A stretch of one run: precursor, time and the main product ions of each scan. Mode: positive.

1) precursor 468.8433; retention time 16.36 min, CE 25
```text
1) peak(128.0667, 88)
2) peak(129.9712, 81)
3) peak(218.8748, 100)
4) peak(269.0192, 99)
5) peak(302.9540, 93)
6) peak(320.0452, 76)
7) peak(387.2805, 86)
8) peak(457.1106, 88)
```

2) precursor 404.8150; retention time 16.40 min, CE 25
```text
1) peak(114.0666, 99)
2) peak(213.1233, 90)
3) peak(253.0323, 100)
4) peak(258.1859, 87)
5) peak(268.9979, 85)
```

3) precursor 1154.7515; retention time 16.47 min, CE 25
```text
1) peak(224.9898, 41)
2) peak(248.2529, 36)
3) peak(298.3214, 39)
4) peak(554.7473, 39)
5) peak(736.7170, 39)
6) peak(809.3733, 46)
7) peak(1129.8785, 100)
```

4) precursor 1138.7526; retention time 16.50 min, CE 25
```text
1) peak(197.8019, 51)
2) peak(348.0536, 46)
3) peak(354.8933, 46)
4) peak(563.2249, 66)
5) peak(619.2946, 66)
6) peak(669.5344, 46)
7) peak(675.3531, 96)
8) peak(686.2579, 55)
9) peak(729.2773, 71)
10) peak(731.4151, 100)
11) peak(787.4670, 83)
12) peak(823.1471, 44)
13) peak(951.9120, 49)
14) peak(975.9243, 45)
```

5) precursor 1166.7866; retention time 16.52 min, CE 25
```text
1) peak(153.1823, 45)
2) peak(161.0403, 52)
3) peak(209.0567, 54)
4) peak(292.1498, 49)
5) peak(315.3444, 55)
6) peak(345.2287, 62)
7) peak(439.3561, 48)
8) peak(805.2311, 51)
9) peak(828.5596, 53)
10) peak(910.7263, 52)
11) peak(1001.1512, 54)
12) peak(1074.1213, 59)
13) peak(1106.6133, 100)
14) peak(1129.8607, 75)
```

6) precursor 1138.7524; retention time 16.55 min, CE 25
```text
1) peak(152.0073, 53)
2) peak(346.1184, 46)
3) peak(368.7907, 47)
4) peak(375.7940, 50)
5) peak(449.9020, 48)
6) peak(480.4289, 49)
7) peak(563.2263, 80)
8) peak(574.1345, 48)
9) peak(675.3506, 91)
10) peak(695.0375, 50)
11) peak(731.4165, 85)
12) peak(778.7541, 62)
13) peak(1106.6470, 72)
14) peak(1129.9126, 100)
```

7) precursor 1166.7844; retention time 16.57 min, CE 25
```text
1) peak(106.9342, 38)
2) peak(112.1168, 42)
3) peak(142.0138, 39)
4) peak(252.1364, 45)
5) peak(362.6585, 38)
6) peak(552.3543, 41)
7) peak(576.3425, 42)
8) peak(693.6699, 44)
9) peak(724.9900, 40)
10) peak(1009.5313, 42)
11) peak(1129.9009, 100)
```

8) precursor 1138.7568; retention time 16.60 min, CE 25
```text
1) peak(180.1535, 56)
2) peak(182.8138, 49)
3) peak(262.0538, 55)
4) peak(262.8783, 55)
5) peak(308.8139, 50)
6) peak(452.5273, 53)
7) peak(607.8707, 59)
8) peak(620.8149, 49)
9) peak(663.5477, 54)
10) peak(731.4078, 96)
11) peak(785.3476, 90)
12) peak(916.2094, 53)
13) peak(1129.8905, 100)
```

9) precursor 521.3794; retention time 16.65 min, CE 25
```text
1) peak(112.0537, 5)
2) peak(165.9361, 6)
3) peak(206.0523, 5)
4) peak(207.2227, 5)
5) peak(219.9794, 6)
6) peak(231.1788, 5)
7) peak(260.8450, 5)
8) peak(284.0388, 4)
9) peak(324.0311, 5)
10) peak(355.2881, 6)
11) peak(377.2700, 6)
12) peak(516.6908, 6)
13) peak(521.3802, 100)
```

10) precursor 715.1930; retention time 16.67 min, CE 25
```text
1) peak(114.9291, 14)
2) peak(121.0281, 80)
3) peak(136.8704, 16)
4) peak(154.1767, 15)
5) peak(155.1934, 18)
6) peak(199.8274, 19)
7) peak(228.8860, 15)
8) peak(245.0672, 14)
9) peak(493.6964, 17)
10) peak(510.7509, 15)
11) peak(517.7868, 14)
12) peak(641.0950, 15)
13) peak(679.3907, 15)
14) peak(697.1813, 100)
```

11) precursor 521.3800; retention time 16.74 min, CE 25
```text
1) peak(130.9089, 5)
2) peak(166.9592, 6)
3) peak(168.8830, 5)
4) peak(200.1348, 5)
5) peak(226.2553, 6)
6) peak(250.8964, 5)
7) peak(263.0380, 5)
8) peak(268.9205, 5)
9) peak(273.1485, 5)
10) peak(355.2831, 13)
11) peak(380.6884, 5)
12) peak(405.6898, 6)
13) peak(429.4096, 5)
14) peak(521.3802, 100)
```

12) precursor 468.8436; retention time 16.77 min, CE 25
```text
1) peak(152.0764, 84)
2) peak(275.3148, 82)
3) peak(359.7292, 87)
4) peak(368.3333, 82)
5) peak(387.1682, 100)
```

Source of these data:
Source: Hevea brasiliensis
MS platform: Thermo LTQ XL
Method: positive mode, reversed phase C18
Strain: RRIM 600
Material: latex
Sample: species: H. brasiliensis RRIM 600; chromatography: Reversed phase; CERI L-column3 C18 Metal-Free column (100 x 2mm, 2µm); sample source: Latex
Study: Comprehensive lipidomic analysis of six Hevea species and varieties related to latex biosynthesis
